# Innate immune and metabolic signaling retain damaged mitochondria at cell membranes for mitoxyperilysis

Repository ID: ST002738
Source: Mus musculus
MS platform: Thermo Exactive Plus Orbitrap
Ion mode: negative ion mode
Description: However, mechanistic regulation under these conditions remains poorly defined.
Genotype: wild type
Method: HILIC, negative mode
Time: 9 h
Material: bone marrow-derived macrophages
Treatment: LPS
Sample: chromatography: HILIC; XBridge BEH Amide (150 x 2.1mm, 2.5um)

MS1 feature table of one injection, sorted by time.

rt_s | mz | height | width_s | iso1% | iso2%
766 | 203.0505 | 4.8e4 | 27 | - | -
766 | 299.9928 | 4.0e4 | 29 | - | -
768 | 585.3413 | 5.1e5 | 10 | 20 | -
768 | 89.0151 | 1.1e5 | 12 | - | -
768 | 332.0766 | 8.5e4 | 22 | - | -
768 | 351.1020 | 7.2e4 | 19 | - | -
768 | 90.0304 | 6.3e4 | 53 | - | -
771 | 126.9981 | 4.1e4 | 12 | - | -
771 | 154.0623 | 3.8e4 | 22 | - | -
771 | 227.1036 | 3.7e4 | 15 | - | -
773 | 583.3256 | 5.4e5 | 10 | 27 | -
773 | 585.3047 | 2.4e5 | 7 | - | -
773 | 316.1664 | 2.1e5 | 15 | 19 | -
773 | 569.2737 | 1.7e5 | 10 | 24 | -
773 | 290.0878 | 1.2e5 | 19 | - | -
773 | 259.1294 | 1.0e5 | 12 | - | -
773 | 89.0465 | 9.0e4 | 22 | - | -
773 | 340.2240 | 7.0e4 | 29 | - | -
773 | 295.0300 | 4.1e4 | 19 | - | -
773 | 89.0069 | 4.0e4 | 12 | - | -
775 | 241.1191 | 4.8e5 | 17 | 9 | -
775 | 229.0481 | 5.9e4 | 27 | - | -
775 | 89.0121 | 5.7e4 | 17 | - | -
775 | 89.0073 | 4.1e4 | 15 | - | -
778 | 262.0596 | 3.8e5 | 27 | 8 | 30
778 | 411.1075 | 3.5e5 | 24 | 17 | 30
778 | 89.0466 | 9.2e4 | 36 | - | -
778 | 144.0301 | 3.9e4 | 20 | - | -
780 | 293.0655 | 7.7e5 | 22 | 9 | 27
780 | 277.1555 | 4.4e5 | 17 | 16 | -
780 | 557.3101 | 3.6e5 | 10 | - | -
780 | 526.1646 | 3.0e5 | 20 | 26 | -
780 | 139.9845 | 2.5e5 | 15 | - | -
780 | 226.9683 | 2.2e5 | 67 | - | -
780 | 304.9455 | 9.4e4 | 77 | - | -
780 | 224.0596 | 4.9e4 | 17 | - | -
783 | 263.0225 | 3.2e5 | 72 | - | -
783 | 257.0888 | 9.0e4 | 22 | - | -
783 | 89.0025 | 8.4e4 | 17 | - | -
783 | 89.0475 | 5.7e4 | 17 | - | -
783 | 305.1173 | 4.0e4 | 31 | - | -
785 | 137.9866 | 2.8e5 | 29 | - | -
785 | 263.1399 | 2.7e5 | 31 | - | -
788 | 130.0509 | 3.5e5 | 22 | - | -
788 | 499.3066 | 1.4e5 | 7 | - | -
788 | 208.0613 | 1.3e5 | 14 | - | -
788 | 293.1138 | 1.1e5 | 12 | - | -
788 | 180.0525 | 6.3e4 | 15 | - | -
790 | 134.0228 | 1.0e5 | 9 | - | -
790 | 275.1030 | 8.8e4 | 17 | - | -
790 | 252.0873 | 6.8e4 | 7 | - | -
790 | 887.5688 | 4.3e4 | 24 | - | -
792 | 135.0289 | 1.9e5 | 12 | - | -
792 | 498.3406 | 1.2e5 | 24 | - | -
792 | 166.1272 | 8.0e4 | 17 | - | -
792 | 279.1477 | 7.2e4 | 36 | - | -
792 | 323.1070 | 7.0e4 | 12 | - | -
792 | 89.0462 | 6.3e4 | 19 | - | -
792 | 160.0616 | 6.2e4 | 22 | - | -
792 | 88.0402 | 4.9e4 | 24 | - | -
795 | 304.0472 | 5.0e5 | 31 | - | -
795 | 134.0231 | 2.4e5 | 7 | - | -
795 | 87.9725 | 1.8e5 | 55 | - | -
795 | 177.0416 | 1.2e5 | 9 | - | -
795 | 330.0690 | 1.1e5 | 28 | - | -
795 | 295.1120 | 1.1e5 | 24 | - | -
795 | 535.1535 | 1.1e5 | 7 | - | -
795 | 91.6327 | 1.1e5 | 9 | - | -
795 | 365.0911 | 1.0e5 | 12 | - | -
795 | 339.0782 | 1.0e5 | 9 | - | -
795 | 71.0536 | 1.0e5 | 31 | - | -
795 | 471.0822 | 9.2e4 | 9 | - | -
795 | 89.0157 | 8.7e4 | 48 | - | -
795 | 571.1310 | 7.7e4 | 17 | - | -
795 | 363.0615 | 6.9e4 | 17 | - | -
795 | 66.8946 | 6.9e4 | 28 | - | -
795 | 251.0673 | 6.6e4 | 9 | - | -
795 | 92.0250 | 6.3e4 | 28 | - | -
795 | 62.8614 | 6.1e4 | 26 | - | -
795 | 558.3343 | 5.3e4 | 14 | - | -
797 | 283.0680 | 2.0e5 | 22 | - | -
797 | 366.1590 | 1.9e5 | 19 | - | -
797 | 306.0441 | 1.8e5 | 33 | - | -
797 | 215.0327 | 1.4e5 | 28 | - | -
797 | 266.9574 | 1.2e5 | 36 | - | -
797 | 267.0250 | 1.0e5 | 21 | - | -
797 | 158.0459 | 8.5e4 | 14 | - | -
797 | 263.0596 | 8.1e4 | 10 | - | -
797 | 163.0258 | 6.2e4 | 9 | - | -
797 | 169.0871 | 5.8e4 | 34 | - | -
797 | 835.3464 | 4.7e4 | 14 | - | -
797 | 267.1293 | 4.3e4 | 24 | - | -
800 | 114.0560 | 2.4e5 | 17 | - | -
800 | 217.0298 | 5.8e4 | 17 | - | -
800 | 266.9838 | 3.9e4 | 21 | - | -
802 | 189.0339 | 7.7e4 | 28 | - | -
802 | 399.0611 | 5.9e4 | 31 | - | -
804 | 243.1711 | 1.1e6 | 36 | 13 | -
804 | 557.3311 | 2.1e5 | 12 | - | -
804 | 216.0875 | 1.2e5 | 26 | - | -
804 | 291.1015 | 1.2e5 | 12 | - | -
804 | 267.1206 | 1.1e5 | 19 | - | -
804 | 215.0098 | 1.1e5 | 148 | - | -
804 | 174.0771 | 9.7e4 | 21 | - | -
804 | 180.0335 | 9.1e4 | 14 | - | -
804 | 166.0172 | 4.8e4 | 12 | - | -
804 | 133.8870 | 4.7e4 | 12 | - | -
807 | 139.9845 | 3.7e5 | 17 | - | -
807 | 269.0802 | 2.9e5 | 36 | - | -
807 | 298.0696 | 2.4e5 | 12 | - | -
807 | 267.0103 | 4.6e4 | 28 | - | -
809 | 749.9356 | 2.9e5 | 19 | 85 | -
809 | 269.0734 | 2.0e5 | 31 | - | -
809 | 736.9264 | 1.9e5 | 21 | 46 | -
809 | 136.0343 | 1.7e5 | 14 | - | -
809 | 735.9185 | 1.2e5 | 14 | 53 | -
809 | 300.0671 | 9.4e4 | 14 | - | -
809 | 748.9275 | 7.7e4 | 19 | 65 | -
809 | 136.0281 | 7.3e4 | 17 | - | -
809 | 482.2539 | 6.0e4 | 12 | 63 | -
811 | 127.0766 | 3.9e4 | 19 | - | -
811 | 258.0556 | 3.9e4 | 21 | - | -
814 | 132.8863 | 2.8e5 | 31 | - | -
814 | 134.0231 | 1.7e5 | 17 | - | -
814 | 722.9108 | 8.4e4 | 19 | - | -
814 | 267.1376 | 5.6e4 | 21 | - | -
814 | 125.8729 | 5.5e4 | 21 | - | -
816 | 279.1014 | 2.7e5 | 9 | - | -
816 | 709.8953 | 1.2e5 | 7 | - | -
816 | 307.0509 | 1.2e5 | 36 | - | -
816 | 167.8350 | 9.5e4 | 14 | - | -
816 | 708.8957 | 7.8e4 | 14 | 68 | -
816 | 224.0598 | 6.7e4 | 9 | - | -
816 | 187.0976 | 5.7e4 | 48 | - | -
816 | 91.1870 | 4.7e4 | 12 | - | -
819 | 737.4283 | 1.2e5 | 26 | - | -
819 | 290.0879 | 1.2e5 | 17 | - | -
819 | 706.9020 | 7.8e4 | 7 | 108 | -
819 | 676.8913 | 6.5e4 | 7 | 112 | -
821 | 261.1276 | 1.1e5 | 34 | - | -
821 | 232.9751 | 9.2e4 | 50 | - | -
821 | 162.0230 | 6.6e4 | 14 | - | -
821 | 229.1443 | 3.9e4 | 55 | - | -
821 | 397.2455 | 3.7e4 | 14 | - | -
823 | 73.0291 | 3.7e5 | 17 | - | -
823 | 363.1116 | 2.3e5 | 14 | 25 | 31
823 | 190.0543 | 2.2e5 | 72 | - | -
823 | 198.0900 | 1.9e5 | 7 | - | -
823 | 320.1286 | 7.6e4 | 14 | - | -
823 | 157.9083 | 7.0e4 | 14 | - | -
826 | 183.0159 | 4.1e5 | 14 | - | -
826 | 123.9020 | 2.5e5 | 12 | - | -
826 | 155.9111 | 9.6e4 | 22 | - | -
826 | 127.8700 | 6.0e4 | 17 | - | -
826 | 255.8218 | 5.3e4 | 26 | - | -
826 | 172.8290 | 3.7e4 | 7 | - | -
828 | 302.1508 | 1.3e5 | 10 | - | -
828 | 128.9991 | 9.4e4 | 10 | - | -
828 | 130.9962 | 7.3e4 | 7 | - | -
828 | 125.8729 | 6.9e4 | 10 | - | -
828 | 118.0227 | 6.0e4 | 22 | - | -
828 | 127.8973 | 5.8e4 | 22 | - | -
830 | 150.0422 | 1.8e5 | 17 | - | -
830 | 266.0891 | 8.4e4 | 17 | - | -
830 | 402.1225 | 4.7e4 | 10 | - | -
830 | 366.1459 | 3.7e4 | 14 | - | -
833 | 70.9456 | 6.2e5 | 41 | - | -
833 | 751.9457 | 4.4e4 | 36 | - | -
833 | 694.0037 | 4.3e4 | 10 | - | -
835 | 87.9724 | 2.9e5 | 33 | - | -
835 | 142.9729 | 2.7e5 | 40 | - | -
835 | 195.9759 | 1.5e5 | 38 | - | -
835 | 178.0369 | 5.6e4 | 14 | - | -
835 | 836.0135 | 4.7e4 | 40 | - | -
838 | 263.1397 | 2.5e5 | 15 | 19 | -
838 | 242.0779 | 1.2e5 | 10 | - | -
838 | 210.9313 | 6.8e4 | 48 | - | -
838 | 849.9522 | 3.9e4 | 12 | - | -
840 | 201.1132 | 5.0e4 | 22 | - | -
843 | 293.1503 | 9.5e5 | 17 | 18 | -
843 | 89.9695 | 1.8e5 | 40 | - | -
843 | 329.1272 | 1.1e5 | 14 | - | -
843 | 152.9366 | 9.9e4 | 26 | - | -
843 | 850.9605 | 7.3e4 | 12 | 66 | -
843 | 193.8133 | 5.9e4 | 26 | - | -
843 | 838.0112 | 4.8e4 | 22 | 52 | -
843 | 176.9810 | 4.1e4 | 31 | - | -
845 | 851.9687 | 3.5e5 | 17 | 104 | -
845 | 140.9759 | 2.9e5 | 43 | - | -
845 | 192.0526 | 2.4e5 | 10 | - | -
845 | 702.8770 | 1.5e5 | 10 | 74 | -
845 | 837.9527 | 1.4e5 | 14 | 90 | -
845 | 127.8733 | 7.3e4 | 26 | - | -
845 | 844.9600 | 6.6e4 | 12 | - | -
845 | 272.0552 | 5.9e4 | 17 | - | -
845 | 160.7879 | 5.4e4 | 14 | - | -
845 | 836.6775 | 4.7e4 | 10 | - | -
845 | 696.0005 | 4.5e4 | 14 | - | -
845 | 106.9227 | 4.1e4 | 19 | - | -
845 | 694.6681 | 3.7e4 | 14 | - | -
847 | 810.9277 | 2.0e5 | 12 | 66 | -
847 | 160.8197 | 8.5e4 | 14 | - | -
847 | 825.4444 | 6.5e4 | 10 | - | -
847 | 732.0027 | 3.7e4 | 9 | - | -
850 | 261.0547 | 5.2e5 | 26 | 8 | -
850 | 838.9605 | 3.2e5 | 17 | 77 | -
850 | 513.1543 | 1.4e5 | 14 | - | -
850 | 162.8162 | 9.5e4 | 26 | - | -
850 | 227.0672 | 8.6e4 | 17 | - | -
850 | 217.0028 | 6.5e4 | 57 | - | -
850 | 154.9338 | 6.5e4 | 31 | - | -
850 | 271.0513 | 5.7e4 | 12 | - | -
850 | 137.0243 | 5.1e4 | 7 | - | -
850 | 164.8136 | 4.6e4 | 12 | - | -
852 | 239.0590 | 6.0e5 | 14 | 18 | 32
852 | 269.0542 | 1.5e5 | 24 | - | -
852 | 302.0658 | 1.3e5 | 21 | - | -
852 | 332.9523 | 1.1e5 | 9 | - | -
852 | 74.9398 | 1.1e5 | 33 | - | -
852 | 108.9198 | 6.7e4 | 19 | - | -
852 | 164.8743 | 4.9e4 | 12 | - | -
854 | 200.0482 | 7.9e5 | 12 | 8 | 26
854 | 279.0580 | 3.1e5 | 26 | - | -
854 | 227.1035 | 2.0e5 | 9 | - | -
854 | 134.8836 | 1.8e5 | 33 | - | -
854 | 261.1275 | 1.6e5 | 12 | - | -
854 | 330.9552 | 1.6e5 | 12 | - | -
854 | 312.9826 | 1.6e5 | 9 | - | -
854 | 150.8609 | 1.5e5 | 24 | - | -
854 | 259.9912 | 1.4e5 | 9 | - | -
854 | 257.9942 | 1.3e5 | 9 | - | -
854 | 281.0552 | 1.3e5 | 9 | - | -
854 | 170.9111 | 1.2e5 | 35 | - | -
854 | 129.8696 | 9.6e4 | 31 | - | -
854 | 314.9799 | 8.3e4 | 9 | - | -
854 | 204.8251 | 7.6e4 | 17 | - | -
854 | 129.8688 | 7.4e4 | 17 | - | -
854 | 233.0776 | 7.2e4 | 12 | - | -
854 | 162.8082 | 6.8e4 | 14 | - | -
854 | 315.9890 | 6.6e4 | 14 | - | -
854 | 334.9480 | 6.2e4 | 12 | - | -
857 | 147.0453 | 7.6e5 | 14 | 11 | -
857 | 199.8049 | 6.8e5 | 66 | - | -
857 | 72.9427 | 5.6e5 | 71 | - | -
857 | 190.0543 | 4.7e5 | 24 | - | -
857 | 96.9221 | 3.6e5 | 43 | - | -
857 | 187.0379 | 3.2e5 | 19 | - | -
857 | 295.9374 | 3.1e5 | 16 | - | -
857 | 138.8601 | 2.7e5 | 100 | - | -
857 | 169.8319 | 2.3e5 | 21 | - | -
857 | 160.8639 | 2.1e5 | 28 | - | -
857 | 168.9140 | 1.6e5 | 59 | - | -
857 | 193.9790 | 1.1e5 | 36 | - | -
857 | 297.9342 | 9.7e4 | 9 | - | -
857 | 208.9345 | 9.3e4 | 14 | - | -
857 | 255.9679 | 8.0e4 | 12 | - | -
857 | 158.9162 | 6.5e4 | 26 | - | -
857 | 135.0312 | 6.4e4 | 19 | - | -
857 | 166.9097 | 4.6e4 | 45 | - | -
859 | 170.8293 | 1.0e6 | 28 | - | -
859 | 167.8347 | 6.7e5 | 26 | - | -
859 | 829.9535 | 2.7e5 | 14 | 129 | -
859 | 125.8728 | 2.4e5 | 19 | - | -
859 | 180.0336 | 2.3e5 | 12 | - | -
859 | 823.9532 | 1.9e5 | 19 | 54 | -
859 | 129.8704 | 1.3e5 | 19 | - | -
859 | 825.4577 | 1.1e5 | 9 | - | -
859 | 160.8620 | 9.6e4 | 23 | - | -
859 | 164.7814 | 8.6e4 | 12 | - | -
859 | 267.0806 | 8.5e4 | 14 | - | -
859 | 803.4323 | 7.0e4 | 12 | - | -
859 | 162.8137 | 5.9e4 | 14 | - | -
859 | 160.8169 | 5.3e4 | 35 | - | -
862 | 816.9458 | 8.7e5 | 16 | 97 | -
862 | 162.8176 | 2.7e5 | 12 | - | -
862 | 160.8205 | 2.5e5 | 12 | - | -
862 | 127.8698 | 2.3e5 | 21 | - | -
862 | 160.8957 | 1.5e5 | 45 | - | -
862 | 201.8019 | 1.5e5 | 38 | - | -
862 | 162.8600 | 1.4e5 | 12 | - | -
862 | 164.8155 | 1.4e5 | 21 | - | -
862 | 164.8595 | 1.1e5 | 28 | - | -
862 | 828.9456 | 7.3e4 | 9 | - | -
862 | 147.0301 | 7.0e4 | 21 | - | -
862 | 164.8575 | 6.5e4 | 19 | - | -
862 | 160.8006 | 6.1e4 | 19 | - | -
862 | 162.7970 | 5.9e4 | 21 | - | -
864 | 293.1503 | 6.4e5 | 12 | - | -
864 | 803.9382 | 5.0e5 | 16 | 120 | -
864 | 170.8321 | 3.9e5 | 28 | - | -
864 | 166.0638 | 1.9e5 | 12 | - | -
864 | 189.0340 | 1.6e5 | 21 | - | -
864 | 261.1241 | 1.6e5 | 12 | - | -
864 | 263.9497 | 7.1e4 | 9 | - | -
864 | 164.8930 | 7.0e4 | 26 | - | -
866 | 789.9226 | 8.2e5 | 14 | 77 | -
866 | 337.0476 | 3.3e5 | 9 | - | -
866 | 261.9524 | 3.1e5 | 9 | - | -
866 | 162.8616 | 2.3e5 | 21 | - | -
866 | 196.0283 | 1.5e5 | 19 | - | -
866 | 782.9149 | 1.5e5 | 9 | - | -
866 | 180.0528 | 1.4e5 | 19 | - | -
866 | 153.0305 | 1.1e5 | 9 | - | -
866 | 282.0044 | 9.5e4 | 12 | - | -
866 | 179.0561 | 9.2e4 | 14 | - | -
866 | 91.6328 | 8.0e4 | 33 | - | -
866 | 162.7811 | 6.7e4 | 19 | - | -
869 | 243.0619 | 5.4e5 | 21 | 13 | -
869 | 832.9659 | 4.7e5 | 19 | - | -
869 | 335.0504 | 3.5e5 | 14 | - | -
869 | 130.0509 | 2.6e5 | 12 | - | -
869 | 162.8032 | 8.9e4 | 23 | - | -
869 | 226.0310 | 6.3e4 | 26 | - | -
869 | 162.8665 | 4.7e4 | 31 | - | -
869 | 88.0400 | 3.8e4 | 9 | - | -
871 | 242.0779 | 3.6e5 | 9 | - | -
871 | 290.0878 | 2.5e5 | 16 | - | -
871 | 127.8700 | 2.3e5 | 35 | - | -
871 | 162.7847 | 1.5e5 | 31 | - | -
871 | 74.9399 | 8.4e4 | 19 | - | -
871 | 283.0680 | 6.3e4 | 14 | - | -
871 | 162.7967 | 4.9e4 | 21 | - | -
873 | 70.9456 | 4.3e5 | 19 | - | -
873 | 813.3749 | 1.6e5 | 7 | 146 | -
873 | 850.8408 | 1.6e5 | 7 | - | -
873 | 160.7884 | 1.2e5 | 35 | - | -
873 | 144.9699 | 1.1e5 | 78 | - | -
873 | 162.8092 | 5.9e4 | 9 | - | -
873 | 113.0244 | 4.7e4 | 31 | - | -
876 | 849.8410 | 1.6e5 | 9 | - | -
876 | 892.8863 | 1.5e5 | 12 | 81 | -
876 | 229.1343 | 1.5e5 | 21 | - | -
876 | 867.9289 | 1.4e5 | 9 | 88 | -
876 | 192.9583 | 1.1e5 | 17 | - | -
876 | 869.4307 | 8.2e4 | 17 | 89 | -
876 | 856.9213 | 8.1e4 | 12 | - | -
876 | 106.9228 | 6.7e4 | 24 | - | -
876 | 309.1078 | 5.9e4 | 16 | - | -
876 | 826.9569 | 5.3e4 | 21 | - | -
878 | 307.1118 | 8.7e5 | 21 | - | -
878 | 784.2841 | 2.1e5 | 9 | - | -
878 | 188.8260 | 1.6e5 | 12 | - | -
878 | 854.9211 | 1.4e5 | 14 | 65 | -
878 | 891.8859 | 1.1e5 | 9 | - | -
878 | 227.1036 | 1.0e5 | 9 | - | -
878 | 220.7992 | 8.7e4 | 12 | - | -
878 | 103.0401 | 8.2e4 | 19 | - | -
878 | 316.7228 | 7.2e4 | 17 | - | -
878 | 819.2525 | 6.2e4 | 9 | - | -
880 | 706.3566 | 1.1e6 | 9 | - | -
880 | 486.5533 | 1.0e6 | 9 | - | -
880 | 478.5643 | 1.0e6 | 9 | - | -
880 | 338.6886 | 9.7e5 | 9 | - | -
880 | 704.3593 | 9.6e5 | 9 | - | -
880 | 634.4202 | 8.6e5 | 9 | - | -
880 | 708.3537 | 8.0e5 | 9 | - | -
880 | 114.8941 | 7.5e5 | 12 | - | -
880 | 628.4286 | 6.8e5 | 14 | - | -
880 | 412.6212 | 6.7e5 | 9 | - | -
880 | 562.4842 | 6.0e5 | 9 | - | -
880 | 552.4962 | 5.9e5 | 7 | - | -
880 | 702.3619 | 5.9e5 | 9 | - | -
880 | 780.2900 | 5.0e5 | 9 | - | -
880 | 710.3509 | 4.9e5 | 9 | - | -
880 | 132.9463 | 4.3e5 | 12 | - | -
880 | 782.2871 | 4.1e5 | 9 | - | -
880 | 778.2929 | 3.7e5 | 9 | 32 | -
880 | 636.4174 | 3.5e5 | 9 | - | -
880 | 488.5506 | 3.0e5 | 9 | - | -
880 | 264.7560 | 2.3e5 | 9 | - | -
880 | 340.6864 | 2.2e5 | 9 | - | -
880 | 854.2236 | 1.8e5 | 9 | - | -
880 | 852.2269 | 1.7e5 | 9 | - | -
880 | 856.2198 | 1.4e5 | 9 | - | -
880 | 134.9434 | 1.4e5 | 9 | - | -
880 | 294.7317 | 1.3e5 | 12 | - | -
880 | 232.9751 | 1.2e5 | 19 | - | -
880 | 135.9209 | 1.1e5 | 9 | - | -
880 | 123.9492 | 1.0e5 | 9 | - | -
880 | 292.7346 | 8.1e4 | 12 | - | -
880 | 442.9980 | 7.6e4 | 14 | - | -
883 | 296.7288 | 7.4e4 | 14 | - | -
885 | 70.9457 | 5.3e5 | 12 | - | -
885 | 191.8163 | 2.3e5 | 14 | - | -
885 | 193.8133 | 2.3e5 | 9 | - | -
885 | 162.8939 | 1.8e5 | 19 | - | -
885 | 267.0730 | 1.6e5 | 12 | - | -
885 | 308.1153 | 1.6e5 | 21 | - | -
885 | 101.0244 | 8.0e4 | 23 | - | -
885 | 160.8830 | 7.4e4 | 14 | - | -
885 | 160.8006 | 6.1e4 | 17 | - | -
885 | 162.8811 | 6.0e4 | 17 | - | -
887 | 170.8293 | 1.0e6 | 12 | - | -
887 | 243.0619 | 6.6e5 | 9 | - | -
887 | 257.9601 | 6.4e5 | 12 | - | -
887 | 227.1399 | 5.9e5 | 14 | - | -
887 | 259.9568 | 4.1e5 | 12 | - | -
887 | 196.0283 | 3.1e5 | 9 | - | -
887 | 169.8320 | 2.4e5 | 9 | - | -
887 | 261.9529 | 2.3e5 | 17 | - | -
